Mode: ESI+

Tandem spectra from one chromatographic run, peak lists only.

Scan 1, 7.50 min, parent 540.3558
[[89.0572, 244];[133.0845, 197];[144.0762, 66];[155.0979, 51];[166.0883, 122];[177.1109, 173];[188.1023, 91];[199.1256, 60];[210.1151, 93];[221.1382, 72];[232.1281, 75];[254.1443, 57];[417.2415, 122];[417.7392, 61];[529.3668, 278];[529.8654, 211];[537.3469, 96];[537.8746, 216];[538.3787, 194];[538.4573, 319];[540.3553, 9999]]

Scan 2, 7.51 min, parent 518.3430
[[89.0575, 375];[133.0839, 348];[155.0982, 159];[166.0895, 129];[177.1101, 252];[188.1030, 124];[199.1248, 115];[210.1159, 95];[221.1373, 90];[232.1310, 85];[254.1442, 85];[276.1599, 55];[395.2273, 156];[395.7276, 72];[507.3540, 210];[507.8513, 180];[508.3585, 50];[515.3337, 60];[515.8593, 114];[516.3614, 115];[518.3428, 9999]]

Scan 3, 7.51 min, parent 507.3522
[[83.0840, 861];[85.0986, 1937];[87.0403, 849];[89.0574, 9999];[97.0994, 1053];[131.0821, 957];[133.0832, 7143];[141.0659, 1256];[141.1556, 1028];[144.0764, 4462];[146.0935, 814];[159.0746, 1113];[166.0891, 5537];[177.1126, 3552];[178.1174, 909];[188.1023, 4689];[210.1173, 3110];[221.1376, 1435];[232.1343, 2236];[254.1455, 1028];[255.1710, 2129];[310.2820, 1053];[313.3094, 1196];[333.1886, 1710];[344.2528, 933];[377.2160, 2106];[378.2199, 814];[395.2245, 2822];[413.2873, 1088];[421.2329, 1555];[463.2554, 1113];[481.2649, 1196];[485.3467, 1184];[505.3471, 1675];[507.3544, 1172]]

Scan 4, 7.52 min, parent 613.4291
[[89.0579, 115];[187.1008, 58];[317.1757, 58];[331.1683, 79];[425.3390, 111];[573.4265, 58];[610.4175, 81];[610.4783, 89];[611.3115, 83];[611.3698, 69];[611.4080, 71];[611.4739, 58];[613.4280, 9999]]

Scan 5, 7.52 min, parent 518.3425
[[89.0576, 227];[124.0777, 57];[133.0843, 190];[144.0759, 112];[155.0987, 93];[166.0895, 115];[177.1118, 149];[188.1029, 129];[210.1145, 165];[232.1277, 128];[254.1393, 58];[276.1560, 63];[309.2778, 116];[395.2257, 183];[395.7282, 95];[507.3531, 161];[507.8533, 140];[508.3570, 58];[515.3416, 91];[515.8361, 74];[515.8648, 97];[516.3636, 156];[518.3422, 9999]]

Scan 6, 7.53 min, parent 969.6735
[[133.0833, 63];[965.7247, 278];[966.7216, 108];[969.6743, 9999]]

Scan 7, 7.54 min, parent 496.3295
[[85.0981, 53];[89.0570, 388];[133.0856, 263];[155.0983, 75];[166.0907, 155];[177.1098, 229];[188.1038, 163];[210.1211, 84];[221.1365, 69];[232.1309, 79];[254.1427, 124];[276.1563, 69];[373.2132, 222];[373.7144, 85];[395.3409, 51];[485.3372, 291];[485.8354, 108];[493.3242, 134];[493.8549, 140];[494.3479, 65];[496.3295, 9999]]

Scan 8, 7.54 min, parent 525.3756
[[211.0912, 171];[313.2719, 71];[496.3379, 80];[523.3611, 1293];[525.3756, 9999]]

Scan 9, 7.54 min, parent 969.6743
[[523.3604, 85];[965.7175, 282];[966.7231, 87];[969.6741, 9999]]

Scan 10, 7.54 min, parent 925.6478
[[523.3602, 88];[921.6942, 196];[922.0063, 67];[922.6959, 89];[925.6467, 9999]]

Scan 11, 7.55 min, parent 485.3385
[[85.0981, 416];[89.0568, 2878];[97.0963, 502];[102.0637, 682];[125.0963, 525];[133.0843, 2556];[144.0756, 1592];[146.0921, 549];[166.0893, 2008];[171.1035, 776];[177.1123, 627];[188.1039, 1067];[210.1165, 1537];[221.1382, 565];[227.1313, 502];[232.1295, 1262];[254.1402, 808];[300.2339, 424];[310.3080, 447];[329.1865, 643];[333.1821, 408];[373.2148, 1051];[377.2226, 439];[421.2445, 455];[467.3436, 557];[481.2516, 463];[482.2643, 447];[482.3545, 9999];[483.3658, 7338];[485.3400, 510]]

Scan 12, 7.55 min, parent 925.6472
[[921.6938, 307];[922.0076, 55];[922.6972, 139];[925.6470, 9999]]
